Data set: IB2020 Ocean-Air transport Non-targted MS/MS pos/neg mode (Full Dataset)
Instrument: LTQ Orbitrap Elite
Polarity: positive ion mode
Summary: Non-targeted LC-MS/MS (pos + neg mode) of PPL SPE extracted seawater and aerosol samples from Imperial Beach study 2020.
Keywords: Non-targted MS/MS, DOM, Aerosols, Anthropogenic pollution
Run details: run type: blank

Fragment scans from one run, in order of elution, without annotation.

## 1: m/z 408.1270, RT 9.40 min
<10% at m/z 91.0540	283.1140	363.0719	379.0874	385.1094	393.1019	408.1281.
10-40% at m/z 365.0864	367.0985	381.0816	401.1078	406.1125.
>40% at m/z 383.0969	403.1230.

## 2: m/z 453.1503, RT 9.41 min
10-40% at m/z 221.0635	232.0747	248.0860	290.1319	301.0195	315.0343	369.0803	443.1382.
>40% at m/z 220.0547	234.0708	313.0205	355.0652	425.1300	448.1450.

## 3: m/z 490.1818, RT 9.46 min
<10% at m/z 53.0723	113.8998	133.0860	173.1548	198.2552	388.1032	429.1727	442.9421.
10-40% at m/z 313.1312	467.1426.
>40% at m/z 312.9465	444.1260.

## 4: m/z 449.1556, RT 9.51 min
<10% at m/z 367.0997	385.1110.
10-40% at m/z 383.0972	403.1233	426.1392	444.1499.
>40% at m/z 421.1340.

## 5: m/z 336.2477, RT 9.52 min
10-40% at m/z 79.9677	104.9825	199.9892.
>40% at m/z 152.9506	245.2252	263.2355.

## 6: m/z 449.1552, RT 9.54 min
<10% at m/z 367.0999	385.1109.
10-40% at m/z 383.0964	403.1229	426.1386	444.1497.
>40% at m/z 421.1336.

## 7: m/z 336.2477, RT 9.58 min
10-40% at m/z 52.9178	95.0856	109.0527	120.9368	128.1073	147.1170	161.0708	192.8212	245.0621	247.2322	280.2648	307.2730.
>40% at m/z 245.2249	263.2363.

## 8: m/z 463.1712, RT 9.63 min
<10% at m/z 379.1028	422.1423.
10-40% at m/z 397.1117	417.1382	463.1664.
>40% at m/z 435.1492	440.1543	458.1652.

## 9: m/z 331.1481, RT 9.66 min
<10% at m/z 115.9678	116.9737	154.1084	181.0866.
10-40% at m/z 114.9612	202.1421.
>40% at m/z 170.0856	331.1479.

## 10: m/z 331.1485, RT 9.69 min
<10% at m/z 153.1019.
10-40% at m/z 145.9904	154.1083	170.0854	186.1647	234.1137.
>40% at m/z 164.0010	179.0530	202.1418	331.1476.

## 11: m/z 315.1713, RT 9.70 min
<10% at m/z 114.9613	153.1020	186.1642	283.1142.
10-40% at m/z 154.1083.
>40% at m/z 170.0855	315.1706.

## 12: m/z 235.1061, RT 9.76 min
10-40% at m/z 111.0533.
>40% at m/z 151.0388	235.1057.

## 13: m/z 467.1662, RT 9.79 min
<10% at m/z 302.9998	341.0499	343.0663	364.1943	467.1683.
10-40% at m/z 248.0861	249.0939	262.1016	263.1096	276.1170	304.1487	439.1462	444.1498.
>40% at m/z 462.1613.

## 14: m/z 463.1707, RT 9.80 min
<10% at m/z 422.1426	436.1530	463.1704.
10-40% at m/z 397.1126	417.1386	458.1656.
>40% at m/z 435.1497	440.1546.

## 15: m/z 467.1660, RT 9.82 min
10-40% at m/z 131.0487	235.0786	249.0936	288.9833	304.1485	315.0377	355.0668	444.1495.
>40% at m/z 234.0707	248.0859	262.1021	327.0347	439.1453	462.1616.

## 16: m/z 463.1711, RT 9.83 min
<10% at m/z 381.1151	422.1430	463.1706.
10-40% at m/z 397.1126	417.1389	440.1547	458.1657.
>40% at m/z 435.1498.

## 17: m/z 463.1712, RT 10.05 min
<10% at m/z 261.1459	381.1149	399.1281	458.1662.
10-40% at m/z 397.1118	440.1537.
>40% at m/z 417.1383	435.1488.

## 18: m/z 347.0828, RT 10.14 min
<10% at m/z 50.9747	74.9614	99.9865	150.9299	152.8459	214.2469	242.9618	274.0478	275.1096	305.0337.
>40% at m/z 347.0827.

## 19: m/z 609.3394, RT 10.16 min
>40% at m/z 609.3381.

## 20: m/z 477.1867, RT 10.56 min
10-40% at m/z 133.0852	215.0516	245.0617	275.0738	305.0827	357.1882	411.1271	472.1797.
>40% at m/z 327.1764	387.1970	417.2085	431.1534	447.2194	449.1646.

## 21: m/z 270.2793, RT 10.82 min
<10% at m/z 270.1281.
10-40% at m/z 270.0459.
>40% at m/z 270.2788	270.3151.

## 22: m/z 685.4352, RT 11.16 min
<10% at m/z 670.4031.
>40% at m/z 685.4347.

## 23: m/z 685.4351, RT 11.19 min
<10% at m/z 670.4081.
>40% at m/z 685.4342.

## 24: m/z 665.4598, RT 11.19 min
<10% at m/z 439.2010	609.3965.
10-40% at m/z 440.2053	441.2085	495.2661	552.3309.
>40% at m/z 496.2681	497.2713	553.3336.

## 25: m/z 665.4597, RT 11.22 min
<10% at m/z 439.2030	609.3929.
10-40% at m/z 440.2061	441.2078	495.2672	552.3276.
>40% at m/z 496.2681	497.2713	553.3335.

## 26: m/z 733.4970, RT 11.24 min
<10% at m/z 65.9361	70.0422	103.0331	169.0468	205.7865	219.2199	301.8579	333.1874	382.9195	407.8748	455.0805.
10-40% at m/z 70.0478	477.3156.
>40% at m/z 69.0444.

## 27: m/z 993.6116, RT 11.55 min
<10% at m/z 55.0626	201.1118	253.8226	313.2371	401.2159	482.2740	536.3203	681.3826	682.3785	735.4316	881.4674.
10-40% at m/z 481.2772	535.3241.
>40% at m/z 993.6099.

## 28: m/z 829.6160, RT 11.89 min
<10% at m/z 66.9620	97.0465	109.1006	138.8861	195.0309	195.0985	288.7513	301.7988	323.9483	337.2725.
10-40% at m/z 321.2391	657.5042.
>40% at m/z 531.3638	829.6075.

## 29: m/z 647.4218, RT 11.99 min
<10% at m/z 174.0334	182.0848	269.9451	335.2206	423.1693	489.3513	568.9363	570.6537	604.3008	627.4577.
10-40% at m/z 479.2329	535.2960	591.3585.
>40% at m/z 647.4179.

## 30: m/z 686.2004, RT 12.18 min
10-40% at m/z 167.0551	225.0426	240.0955	241.0916	299.0612	301.0591	355.0691	356.0699	357.0673.
>40% at m/z 91.0570	239.0945	359.0276	360.0280	361.0256.

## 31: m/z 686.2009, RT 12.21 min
10-40% at m/z 167.0551	225.0428	240.0951	241.0918	299.0612	301.0596	355.0693	356.0705	357.0677.
>40% at m/z 91.0570	239.0947	359.0280	360.0284	361.0258.

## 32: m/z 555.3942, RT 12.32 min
<10% at m/z 263.1974	264.2022.
10-40% at m/z 313.1800	555.3900.
>40% at m/z 314.1834	315.1768.

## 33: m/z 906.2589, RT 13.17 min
10-40% at m/z 91.0576	132.0000	225.0435	283.2620	344.9755	415.0396	418.9959	546.4672	748.0898.
>40% at m/z 167.0547	239.0941	299.0620	355.0692	359.0279.

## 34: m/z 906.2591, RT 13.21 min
10-40% at m/z 79.9044	91.0573	217.8073	225.0426	227.0212	242.7969	285.0113	384.4749	798.8857.
>40% at m/z 167.0552	239.0951	299.0599	355.0691	359.0288.

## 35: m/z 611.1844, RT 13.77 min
10-40% at m/z 91.0570	167.0551	240.0960	285.0093	286.0097	300.0617	303.0211	373.0787	374.0807	419.9949.
>40% at m/z 239.0947	299.0616	355.0694	356.0696.

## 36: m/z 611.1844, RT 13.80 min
10-40% at m/z 91.0569	167.0550	240.0949	285.0089	286.0101	299.0607	300.0626	303.0189	373.0790	374.0780	419.9948.
>40% at m/z 239.0949	355.0696	356.0700.

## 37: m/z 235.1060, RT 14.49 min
<10% at m/z 113.9636	131.9738	224.9264	229.9272.
10-40% at m/z 111.0532.
>40% at m/z 151.0386	235.1057.

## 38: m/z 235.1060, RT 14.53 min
<10% at m/z 113.9632	131.9738	224.9269	229.9271.
10-40% at m/z 111.0533.
>40% at m/z 151.0387	235.1059.

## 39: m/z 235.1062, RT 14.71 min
<10% at m/z 113.9633	131.9739	207.0528	224.9256	229.9276.
10-40% at m/z 111.0534.
>40% at m/z 151.0388	235.1059.

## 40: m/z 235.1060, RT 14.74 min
<10% at m/z 113.9636	131.9738	224.9263	229.9265.
10-40% at m/z 111.0533.
>40% at m/z 151.0387	235.1057.

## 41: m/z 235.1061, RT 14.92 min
<10% at m/z 113.9634	131.9738	224.9268	229.9264.
10-40% at m/z 111.0532.
>40% at m/z 151.0386	235.1055.

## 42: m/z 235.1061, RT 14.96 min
<10% at m/z 113.9634	131.9734	224.9265	229.9275.
10-40% at m/z 111.0532.
>40% at m/z 151.0386	235.1055.
